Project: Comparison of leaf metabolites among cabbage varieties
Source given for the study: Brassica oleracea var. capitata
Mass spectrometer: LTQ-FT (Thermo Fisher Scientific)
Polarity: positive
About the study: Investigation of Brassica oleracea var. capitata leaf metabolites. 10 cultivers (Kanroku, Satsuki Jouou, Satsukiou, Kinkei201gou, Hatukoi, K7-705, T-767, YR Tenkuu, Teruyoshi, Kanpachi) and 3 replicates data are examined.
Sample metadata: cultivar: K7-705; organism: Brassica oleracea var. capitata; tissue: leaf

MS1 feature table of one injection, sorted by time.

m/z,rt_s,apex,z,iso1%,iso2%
224.185,2438,7.9e3,-,-,-
609.269,2439,2.8e4,-,-,-
253.086,2439,2.8e4,-,-,-
249.206,2439,1.5e4,-,-,-
686.511,2439,1.2e4,-,-,-
223.595,2441,8.8e3,-,-,-
380.040,2443,2.0e4,-,-,-
1118.794,2443,8.3e3,-,-,-
382.029,2445,3.0e4,-,-,-
376.021,2445,1.2e4,-,-,-
833.500,2447,2.5e4,-,-,-
327.271,2447,1.4e4,-,-,-
802.558,2447,1.3e4,-,-,-
338.342,2449,4.5e4,-,-,-
381.035,2449,3.7e4,-,-,-
610.272,2449,1.5e4,-,-,-
711.483,2449,1.4e4,-,-,-
341.251,2449,8.5e3,-,-,-
726.360,2451,5.6e4,-,-,-
342.732,2451,1.1e4,-,-,-
686.499,2453,9.2e3,-,-,-
469.354,2455,5.5e4,-,-,-
685.467,2455,2.6e4,-,-,-
598.491,2455,1.6e4,-,-,-
728.488,2455,8.0e3,-,-,-
381.035,2457,4.7e4,-,-,-
608.267,2457,1.5e4,-,-,-
730.539,2457,1.2e4,-,-,-
1101.631,2457,1.2e4,-,-,-
850.500,2457,1.1e4,-,-,-
610.306,2457,9.9e3,-,-,-
236.182,2459,3.1e4,-,-,-
224.186,2459,1.3e4,-,-,-
308.000,2460,3.2e4,-,-,-
1123.718,2460,2.3e4,-,-,-
709.496,2460,1.7e4,-,-,-
1102.771,2460,8.8e3,-,-,-
626.279,2460,7.8e3,-,-,-
470.357,2462,2.8e4,-,-,-
309.997,2462,2.3e4,-,-,-
711.512,2462,1.2e4,-,-,-
266.232,2464,4.5e4,-,-,-
469.354,2464,4.3e4,-,-,-
284.325,2464,1.1e4,-,-,-
725.439,2464,1.1e4,-,-,-
338.334,2464,1.1e4,-,-,-
710.471,2464,1.0e4,-,-,-
359.261,2464,9.5e3,-,-,-
628.194,2466,1.2e4,-,-,-
376.287,2466,9.4e3,-,-,-
713.503,2468,2.0e4,-,-,-
376.021,2468,1.7e4,-,-,-
712.488,2468,1.6e4,-,-,-
709.510,2468,8.9e3,-,-,-
454.289,2470,3.1e4,-,-,-
253.086,2470,2.5e4,-,-,-
391.284,2470,9.6e3,-,-,-
672.467,2470,9.0e3,-,-,-
812.419,2472,1.2e4,-,-,-
540.622,2472,8.9e3,-,-,-
617.355,2472,8.6e3,-,-,-
1218.776,2474,1.4e4,-,-,-
223.601,2474,1.1e4,-,-,-
700.500,2474,1.1e4,-,-,-
389.111,2474,1.1e4,-,-,-
850.526,2474,9.2e3,-,-,-
540.594,2474,8.1e3,-,-,-
573.464,2474,7.8e3,-,-,-
235.186,2476,1.5e4,-,-,-
324.207,2476,1.1e4,-,-,-
834.504,2478,1.4e4,-,-,-
707.431,2478,1.3e4,-,-,-
576.507,2478,1.1e4,-,-,-
726.473,2478,9.7e3,-,-,-
1101.633,2480,1.4e4,-,-,-
746.506,2480,1.2e4,-,-,-
686.499,2480,1.1e4,-,-,-
810.454,2480,1.1e4,-,-,-
1318.761,2480,9.2e3,-,-,-
612.289,2481,8.2e3,-,-,-
1495.692,2483,1.7e4,-,-,-
852.545,2483,8.8e3,-,-,-
1317.755,2485,1.2e4,-,-,-
376.287,2485,9.2e3,-,-,-
702.523,2485,7.9e3,-,-,-
1125.618,2489,1.2e4,-,-,-
198.185,2489,1.1e4,-,-,-
710.450,2489,9.0e3,-,-,-
711.526,2489,8.7e3,-,-,-
541.281,2491,2.8e4,-,-,-
709.466,2491,1.6e4,-,-,-
712.466,2491,1.2e4,-,-,-
932.633,2493,1.2e4,-,-,-
379.029,2493,1.1e4,-,-,-
540.930,2493,8.0e3,-,-,-
610.212,2497,8.3e3,-,-,-
381.035,2499,4.3e4,-,-,-
382.029,2499,2.9e4,-,-,-
249.206,2499,2.5e4,-,-,-
833.473,2499,2.4e4,1,53,-
315.093,2499,1.5e4,-,-,-
610.274,2499,1.4e4,-,-,-
725.512,2499,1.2e4,-,-,-
555.175,2499,1.1e4,-,-,-
599.409,2502,1.9e4,-,-,-
1123.718,2502,1.6e4,-,-,-
730.539,2502,1.6e4,-,-,-
1139.573,2502,8.7e3,-,-,-
1120.650,2502,8.5e3,-,-,-
380.037,2504,2.3e4,-,-,-
711.483,2504,2.1e4,-,-,-
610.306,2504,1.0e4,-,-,-
1218.775,2504,9.4e3,-,-,-
741.433,2504,7.8e3,-,-,-
358.368,2506,2.9e4,-,-,-
377.046,2506,1.3e4,-,-,-
612.208,2506,1.2e4,-,-,-
702.482,2506,1.0e4,-,-,-
707.482,2506,8.1e3,-,-,-
253.086,2508,2.2e4,-,-,-
818.915,2508,1.8e4,-,-,-
376.021,2508,1.3e4,-,-,-
1147.759,2508,9.5e3,-,-,-
1319.770,2510,1.5e4,1,76,-
711.512,2510,1.3e4,-,-,-
833.542,2510,1.2e4,-,-,-
266.232,2512,4.0e4,-,-,-
382.029,2512,3.1e4,-,-,-
727.363,2512,2.3e4,-,-,-
712.489,2512,1.3e4,-,-,-
726.471,2512,9.0e3,-,-,-
758.570,2513,1.5e4,-,-,-
811.903,2515,9.2e3,-,-,-
726.327,2515,8.9e3,-,-,-
713.503,2517,2.3e4,-,-,-
696.468,2517,1.5e4,-,-,-
710.470,2517,9.5e3,-,-,-
223.594,2517,8.6e3,-,-,-
1101.770,2517,8.1e3,-,-,-
725.513,2519,1.3e4,-,-,-
745.464,2519,8.6e3,-,-,-
308.001,2521,2.6e4,-,-,-
249.206,2521,1.8e4,-,-,-
745.502,2523,2.6e4,-,-,-
591.499,2523,1.5e4,-,-,-
1134.746,2523,1.3e4,-,-,-
380.028,2525,2.7e4,-,-,-
377.032,2525,1.6e4,-,-,-
686.498,2525,1.4e4,-,-,-
767.485,2525,1.3e4,-,-,-
812.422,2525,1.2e4,-,-,-
1119.795,2525,1.0e4,-,-,-
826.560,2525,9.6e3,-,-,-
198.185,2525,9.1e3,-,-,-
810.843,2525,8.2e3,-,-,-
1146.755,2526,1.8e4,-,-,-
641.271,2526,1.5e4,-,-,-
686.470,2526,1.3e4,-,-,-
610.211,2526,1.0e4,-,-,-
707.450,2526,9.1e3,-,-,-
377.050,2526,7.9e3,-,-,-
850.545,2528,5.4e4,-,-,-
266.232,2528,3.4e4,-,-,-
308.000,2528,2.8e4,-,-,-
617.381,2528,2.5e4,-,-,-
389.112,2528,1.4e4,-,-,-
565.350,2530,1.6e4,-,-,-
541.281,2532,3.5e4,-,-,-
378.018,2532,1.6e4,-,-,-
1125.615,2534,9.3e3,-,-,-
223.602,2534,8.8e3,-,-,-
540.928,2534,8.2e3,-,-,-
778.500,2536,1.8e4,-,-,-
377.046,2536,1.1e4,-,-,-
810.955,2536,1.0e4,-,-,-
853.566,2536,9.2e3,-,-,-
1218.778,2538,1.6e4,-,-,-
1317.755,2538,1.6e4,-,-,-
673.480,2538,1.1e4,-,-,-
708.432,2538,7.7e3,-,-,-
1101.770,2540,1.1e4,1,79,-
378.049,2540,1.0e4,-,-,-
480.308,2541,3.7e4,-,-,-
327.271,2541,1.8e4,-,-,-
704.487,2541,9.8e3,-,-,-
779.528,2541,7.9e3,-,-,-
713.512,2543,3.7e4,-,-,-
714.443,2543,3.5e4,-,-,-
1118.650,2543,3.0e4,-,-,-
711.463,2543,2.0e4,-,-,-
932.633,2543,1.5e4,-,-,-
583.414,2545,4.1e4,-,-,-
551.853,2545,1.9e4,-,-,-
1104.705,2545,1.7e4,-,-,-
672.468,2545,1.1e4,-,-,-
584.418,2547,2.6e4,-,-,-
833.561,2547,9.8e3,-,-,-
762.527,2547,7.9e3,-,-,-
778.524,2549,2.0e4,-,-,-
709.447,2549,2.0e4,-,-,-
